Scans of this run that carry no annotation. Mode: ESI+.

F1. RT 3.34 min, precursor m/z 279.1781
> 69.076  7
> 86.102  100
> 103.060  5
> 107.054  6
> 120.086  65
> 121.088  5
> 131.054  5
> 131.135  5
> 147.048  4
> 166.092  10
> 191.075  14
> 225.094  6

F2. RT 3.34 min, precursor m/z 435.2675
> 70.071  53
> 84.087  39
> 86.102  82
> 120.086  89
> 129.106  39
> 130.091  36
> 136.081  40
> 173.133  37
> 185.169  75
> 199.111  84
> 204.139  56
> 215.144  93
> 227.107  100
> 318.180  46

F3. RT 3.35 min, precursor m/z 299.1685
> 84.050  8
> 86.102  7
> 103.059  13
> 110.076  8
> 116.076  6
> 120.086  100
> 121.089  8
> 132.085  5
> 158.097  7
> 159.097  12
> 175.123  11
> 186.096  9
> 231.117  8

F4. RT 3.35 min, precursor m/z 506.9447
> 86.102  94
> 110.076  38
> 116.075  34
> 120.085  71
> 136.080  94
> 159.096  37
> 187.111  37
> 201.129  42
> 221.098  40
> 230.143  33
> 244.097  45
> 244.134  34
> 279.138  100
> 289.142  50

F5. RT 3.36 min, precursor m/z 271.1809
> 84.087  18
> 107.054  100
> 108.058  7
> 112.117  38
> 113.076  11
> 135.049  17
> 148.056  9
> 150.072  61
> 151.077  11
> 155.123  62
> 163.080  21
> 165.095  27
> 191.074  46
> 206.121  11

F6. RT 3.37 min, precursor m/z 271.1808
> 84.086  16
> 107.054  100
> 108.058  8
> 112.117  38
> 113.076  11
> 129.144  8
> 135.049  19
> 150.072  51
> 151.077  8
> 155.122  53
> 163.080  21
> 165.096  25
> 191.075  43
> 206.122  11

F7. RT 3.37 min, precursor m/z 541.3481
> 112.117  9
> 129.144  14
> 151.080  5
> 155.123  5
> 191.074  67
> 192.078  8
> 248.132  11
> 303.174  5
> 319.204  8
> 360.229  6
> 362.246  8
> 377.258  30
> 378.260  8
> 541.340  100

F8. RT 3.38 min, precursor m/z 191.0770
> 91.059  13
> 105.040  6
> 105.075  15
> 116.054  22
> 118.071  8
> 128.054  54
> 129.052  8
> 131.089  5
> 132.050  18
> 133.106  11
> 146.065  100
> 147.068  8
> 148.056  5
> 172.045  5

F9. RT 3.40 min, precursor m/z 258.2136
> 70.071  5
> 81.075  6
> 95.091  5
> 110.077  5
> 222.189  43
> 223.191  5
> 240.199  100
> 241.203  9
> 258.210  43

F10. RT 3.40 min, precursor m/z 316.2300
> 86.102  100
> 87.105  5
> 109.107  13
> 110.076  8
> 120.086  11
> 132.107  7
> 156.086  5
> 157.138  78
> 158.142  5
> 159.097  4
> 185.133  6

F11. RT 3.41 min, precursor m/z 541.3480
> 86.102  8
> 129.143  14
> 136.080  16
> 191.074  65
> 192.077  9
> 223.031  13
> 241.042  19
> 242.045  9
> 248.132  10
> 265.158  10
> 295.168  12
> 362.245  10
> 377.258  28
> 541.341  100

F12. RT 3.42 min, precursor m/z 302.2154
> 86.102  100
> 87.105  5
> 107.054  10
> 120.086  7
> 132.107  23
> 143.122  65
> 144.126  6
> 159.096  4
> 171.118  5
> 189.127  11
> 202.112  4
> 218.159  8

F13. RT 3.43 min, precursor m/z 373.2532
> 84.050  19
> 86.102  84
> 129.070  31
> 132.107  28
> 152.112  19
> 196.149  92
> 197.133  100
> 205.022  20
> 214.159  50
> 223.032  42
> 224.143  18
> 241.041  42
> 242.153  39
> 243.137  18

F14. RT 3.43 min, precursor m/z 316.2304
> 86.102  100
> 109.106  8
> 110.076  10
> 120.086  13
> 130.070  8
> 132.107  13
> 136.081  7
> 146.064  10
> 156.084  6
> 157.138  49
> 159.097  6
> 175.124  8
> 188.075  19
> 203.144  10

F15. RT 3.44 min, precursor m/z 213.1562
> 79.060  14
> 91.060  6
> 93.075  30
> 105.049  8
> 105.074  5
> 107.091  17
> 133.106  11
> 135.122  100
> 136.125  6
> 149.139  7

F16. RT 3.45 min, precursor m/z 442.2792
> 72.087  5
> 107.054  11
> 149.064  4
> 205.138  18
> 206.122  100
> 207.125  14
> 220.137  7
> 223.148  4
> 276.210  13
> 277.195  17
> 294.221  12
> 425.246  9

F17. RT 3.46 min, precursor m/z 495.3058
> 112.117  31
> 129.143  19
> 136.080  22
> 155.123  42
> 225.096  21
> 229.158  70
> 237.125  29
> 265.090  29
> 421.213  39
> 452.257  29
> 466.271  100
> 467.275  39
> 478.272  46
> 493.281  48

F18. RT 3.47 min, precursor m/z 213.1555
> 79.061  19
> 81.076  7
> 83.053  7
> 91.059  13
> 93.075  35
> 95.055  8
> 105.051  9
> 105.075  13
> 107.091  19
> 109.070  8
> 133.106  24
> 135.121  100
> 136.125  15
> 151.118  11

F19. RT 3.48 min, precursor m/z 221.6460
> 107.054  100
> 108.057  7
> 144.049  4
> 162.060  18
> 206.121  22

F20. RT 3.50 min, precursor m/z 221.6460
> 107.054  51
> 116.054  9
> 134.064  12
> 144.049  21
> 148.045  7
> 162.059  100
> 163.062  11
> 206.121  11

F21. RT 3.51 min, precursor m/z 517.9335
> 86.102  21
> 130.069  28
> 136.081  35
> 159.096  100
> 177.107  31
> 195.081  28
> 204.105  26
> 221.095  42
> 257.117  32
> 267.101  21
> 289.143  69
> 342.169  40
> 374.195  40
> 392.207  26

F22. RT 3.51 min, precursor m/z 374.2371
> 86.102  100
> 102.060  11
> 116.075  26
> 120.086  53
> 132.107  24
> 136.080  49
> 147.119  14
> 157.138  9
> 187.111  11
> 197.133  37
> 215.107  9
> 215.144  31
> 233.166  9
> 243.138  42

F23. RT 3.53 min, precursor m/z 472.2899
> 137.064  24
> 205.138  16
> 206.122  99
> 207.125  15
> 235.148  19
> 236.132  100
> 237.135  16
> 276.211  13
> 277.195  18
> 294.221  14
> 306.221  15
> 307.205  18
> 455.257  19
> 472.283  73

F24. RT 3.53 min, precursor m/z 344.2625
> 70.071  12
> 72.087  22
> 86.102  100
> 110.076  6
> 120.086  7
> 132.107  9
> 185.169  54
> 186.172  5
> 187.148  10
> 213.164  5
> 229.159  30
> 233.154  5
> 237.136  6
> 245.189  13

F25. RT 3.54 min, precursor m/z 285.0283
> 92.055  60
> 93.059  4
> 108.050  100
> 109.052  5
> 110.068  6
> 130.021  9
> 132.018  4
> 156.016  91
> 157.017  5

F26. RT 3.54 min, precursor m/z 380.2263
> 86.102  19
> 101.077  10
> 120.085  9
> 142.128  15
> 143.123  7
> 166.091  4
> 187.148  100
> 188.153  8

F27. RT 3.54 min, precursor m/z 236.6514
> 107.054  63
> 108.059  5
> 122.041  10
> 137.064  100
> 138.068  10
> 206.121  15

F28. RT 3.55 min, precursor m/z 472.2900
> 107.054  10
> 137.064  25
> 205.138  16
> 206.121  100
> 207.125  15
> 235.148  18
> 236.132  98
> 237.135  16
> 276.210  12
> 277.195  17
> 294.221  12
> 306.221  13
> 307.206  16
> 455.257  16

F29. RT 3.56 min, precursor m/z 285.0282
> 92.055  58
> 108.050  100
> 110.065  9
> 120.060  5
> 130.022  10
> 156.016  89
> 157.019  5

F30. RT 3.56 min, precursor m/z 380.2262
> 74.066  7
> 86.102  35
> 101.075  8
> 110.076  8
> 120.086  15
> 142.127  23
> 143.125  7
> 166.091  24
> 187.148  100
> 188.151  11
> 215.144  5
> 253.169  6
> 267.137  10
> 290.211  5

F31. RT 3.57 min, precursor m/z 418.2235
> 86.102  20
> 120.086  18
> 130.070  36
> 132.086  36
> 132.107  13
> 134.065  12
> 142.069  14
> 159.096  100
> 160.099  14
> 170.064  49
> 177.106  15
> 187.148  21
> 195.081  13
> 221.095  18

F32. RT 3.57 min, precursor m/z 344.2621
> 70.072  14
> 72.088  18
> 86.102  100
> 110.076  25
> 120.087  45
> 130.090  11
> 132.108  9
> 166.065  9
> 183.154  14
> 185.169  53
> 229.158  41
> 231.173  13
> 237.139  24
> 298.075  16

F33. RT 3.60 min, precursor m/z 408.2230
> 84.086  13
> 86.102  92
> 102.059  14
> 110.075  23
> 120.086  100
> 130.070  13
> 166.091  61
> 215.142  57
> 230.132  14
> 231.117  50
> 243.137  18
> 277.122  64
> 293.084  15
> 333.156  16

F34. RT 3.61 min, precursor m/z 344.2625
> 70.071  6
> 72.087  30
> 85.034  9
> 86.102  100
> 95.090  9
> 120.086  7
> 132.107  9
> 147.085  6
> 165.096  6
> 185.170  67
> 186.174  7
> 213.164  10
> 239.132  8
> 245.190  23

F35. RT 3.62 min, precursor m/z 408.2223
> 72.088  11
> 86.103  55
> 102.060  16
> 110.076  20
> 120.086  100
> 121.090  10
> 166.090  48
> 171.154  10
> 186.096  12
> 215.144  48
> 231.116  28
> 243.137  10
> 249.127  24
> 277.121  44

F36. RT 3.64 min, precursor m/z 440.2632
> 107.054  12
> 147.049  89
> 148.052  10
> 204.106  33
> 205.137  12
> 206.121  100
> 207.125  12
> 220.137  9
> 276.211  9
> 277.195  30
> 294.221  31
> 323.095  13
> 425.246  11
> 440.259  14

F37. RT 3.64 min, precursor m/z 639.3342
> 116.076  28
> 120.086  20
> 218.106  20
> 263.143  100
> 265.159  28
> 279.137  31
> 293.153  31
> 295.169  56
> 313.179  49
> 323.164  49
> 331.190  38
> 341.175  32
> 440.221  24
> 470.231  27

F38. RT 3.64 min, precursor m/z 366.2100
> 86.104  17
> 110.076  9
> 120.086  100
> 121.089  7
> 132.107  7
> 136.080  12
> 144.085  18
> 149.065  6
> 159.097  12
> 162.096  34
> 170.067  6
> 173.133  8
> 207.117  84
> 208.120  7

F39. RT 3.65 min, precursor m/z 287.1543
> 92.055  20
> 105.074  4
> 107.055  10
> 108.050  28
> 110.064  4
> 110.076  5
> 130.072  6
> 156.016  31
> 214.099  6
> 215.129  65
> 216.134  9
> 285.133  4
> 285.163  6
> 287.150  100

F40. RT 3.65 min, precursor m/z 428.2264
> 72.087  6
> 86.102  16
> 110.076  13
> 120.085  11
> 136.081  20
> 171.154  8
> 173.133  24
> 185.169  11
> 201.126  9
> 229.159  16
> 255.116  15
> 273.127  100
> 274.130  15
> 291.137  7

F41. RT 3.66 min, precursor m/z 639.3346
> 116.076  35
> 120.086  24
> 218.106  29
> 236.117  24
> 263.143  100
> 265.158  38
> 279.138  34
> 293.153  33
> 295.169  68
> 313.180  64
> 323.164  51
> 331.190  48
> 341.174  36
> 470.232  26

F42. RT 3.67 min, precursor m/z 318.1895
> 130.070  15
> 132.086  36
> 142.069  8
> 144.086  32
> 159.097  100
> 160.099  9
> 170.065  18
> 301.158  6

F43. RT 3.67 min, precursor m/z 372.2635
> 72.088  33
> 84.087  16
> 86.102  100
> 110.076  14
> 120.086  37
> 129.107  37
> 130.091  21
> 147.119  46
> 171.118  18
> 185.169  31
> 187.148  18
> 254.154  60
> 260.200  31
> 272.164  28

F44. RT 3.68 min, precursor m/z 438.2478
> 86.102  8
> 120.086  9
> 147.049  100
> 148.052  10
> 201.060  12
> 204.107  69
> 205.109  12
> 206.122  23
> 229.159  10
> 275.181  16
> 292.206  41
> 323.095  18
> 363.202  14
> 438.242  10

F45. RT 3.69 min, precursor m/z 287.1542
> 108.050  4
> 110.075  3
> 215.130  70
> 216.135  4
> 287.151  100

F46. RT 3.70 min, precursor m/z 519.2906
> 86.102  23
> 116.076  59
> 120.086  59
> 136.081  9
> 173.132  22
> 201.127  12
> 206.123  13
> 211.148  100
> 212.152  15
> 229.158  41
> 239.143  49
> 257.154  22
> 263.143  62
> 264.146  11

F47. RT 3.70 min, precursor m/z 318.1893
> 86.102  6
> 110.076  4
> 120.086  11
> 130.070  21
> 132.086  38
> 142.070  5
> 144.086  31
> 145.092  4
> 146.065  10
> 158.122  7
> 159.096  100
> 160.100  6
> 170.064  13
> 301.156  9

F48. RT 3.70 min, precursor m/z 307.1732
> 110.075  6
> 120.087  5
> 124.080  6
> 136.081  69
> 137.084  4
> 138.096  48
> 152.076  9
> 164.075  100
> 165.079  9

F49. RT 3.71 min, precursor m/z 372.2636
> 86.103  34
> 110.077  22
> 120.086  28
> 129.107  12
> 136.082  13
> 137.066  14
> 145.107  10
> 147.120  12
> 148.080  43
> 166.092  100
> 167.097  13
> 209.113  11
> 254.155  10
> 303.146  11

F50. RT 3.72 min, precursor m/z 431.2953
> 72.087  7
> 86.102  40
> 120.085  16
> 130.070  7
> 132.106  6
> 136.080  7
> 159.098  24
> 159.118  100
> 160.121  9
> 173.133  18
> 187.112  29
> 199.184  6
> 245.188  16
> 429.249  7

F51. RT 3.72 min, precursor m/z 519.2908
> 86.102  29
> 116.075  59
> 118.090  14
> 120.085  55
> 173.132  16
> 201.128  10
> 211.147  100
> 212.151  17
> 229.158  42
> 231.173  15
> 239.143  52
> 257.152  22
> 263.142  69
> 264.145  12

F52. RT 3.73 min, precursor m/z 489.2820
> 86.102  28
> 98.102  14
> 116.076  24
> 120.085  51
> 136.081  11
> 145.065  58
> 171.154  26
> 180.106  17
> 199.148  100
> 200.151  11
> 227.142  34
> 229.159  9
> 233.167  16
> 263.143  26

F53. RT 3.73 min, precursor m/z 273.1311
> 84.086  27
> 107.054  6
> 134.064  5
> 144.050  5
> 162.059  100
> 163.063  9

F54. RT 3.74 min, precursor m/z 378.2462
> 72.087  31
> 86.102  100
> 110.076  13
> 120.085  89
> 121.089  10
> 166.090  18
> 172.120  16
> 176.112  16
> 185.169  68
> 186.172  10
> 187.148  22
> 217.139  12
> 265.159  9
> 279.173  11

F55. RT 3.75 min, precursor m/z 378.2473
> 70.071  13
> 72.087  13
> 86.102  79
> 110.077  17
> 120.086  100
> 121.089  11
> 132.107  8
> 166.090  11
> 176.111  21
> 185.169  37
> 187.150  18
> 217.139  15
> 221.132  9
> 304.146  8

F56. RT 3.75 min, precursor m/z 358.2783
> 84.087  5
> 86.102  100
> 110.076  15
> 120.086  13
> 129.108  5
> 130.071  8
> 132.085  6
> 146.065  4
> 159.097  7
> 199.185  35
> 201.125  6
> 245.189  6
> 289.166  32
> 356.209  5

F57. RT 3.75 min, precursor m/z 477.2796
> 86.102  5
> 116.076  29
> 120.086  38
> 142.127  4
> 187.148  100
> 188.151  13
> 215.143  32
> 216.146  6
> 263.143  37
> 264.145  8
> 354.231  5

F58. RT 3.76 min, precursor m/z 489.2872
> 86.102  42
> 98.102  20
> 116.076  34
> 120.086  66
> 136.080  23
> 145.066  54
> 159.095  14
> 171.153  16
> 180.106  16
> 199.148  100
> 200.149  20
> 227.144  34
> 229.158  15
> 263.141  32

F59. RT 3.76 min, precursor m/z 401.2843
> 72.086  14
> 86.102  83
> 110.076  25
> 120.084  31
> 129.106  29
> 130.071  14
> 136.081  14
> 143.122  100
> 159.097  17
> 161.065  13
> 170.064  13
> 171.117  26
> 231.175  19
> 245.188  14

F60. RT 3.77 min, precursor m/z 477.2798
> 86.102  6
> 101.076  4
> 116.076  33
> 120.086  40
> 121.089  4
> 142.127  5
> 187.148  100
> 188.151  12
> 215.143  27
> 263.142  29
> 264.146  6

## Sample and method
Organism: Mus musculus
Instrument: impact
Preparation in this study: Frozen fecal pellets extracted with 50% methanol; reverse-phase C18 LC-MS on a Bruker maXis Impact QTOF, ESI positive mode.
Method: LC-MS C18 positive ESI, maXis Impact
Infection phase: post
Time: day 10 post-infection
Extract: 50% methanol
Material: feces
Latitude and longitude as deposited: 32.84 N, 117.26 W
Health: Chagas disease (infected)
Treatment: Trypanosoma cruzi infection (CL+Luc)
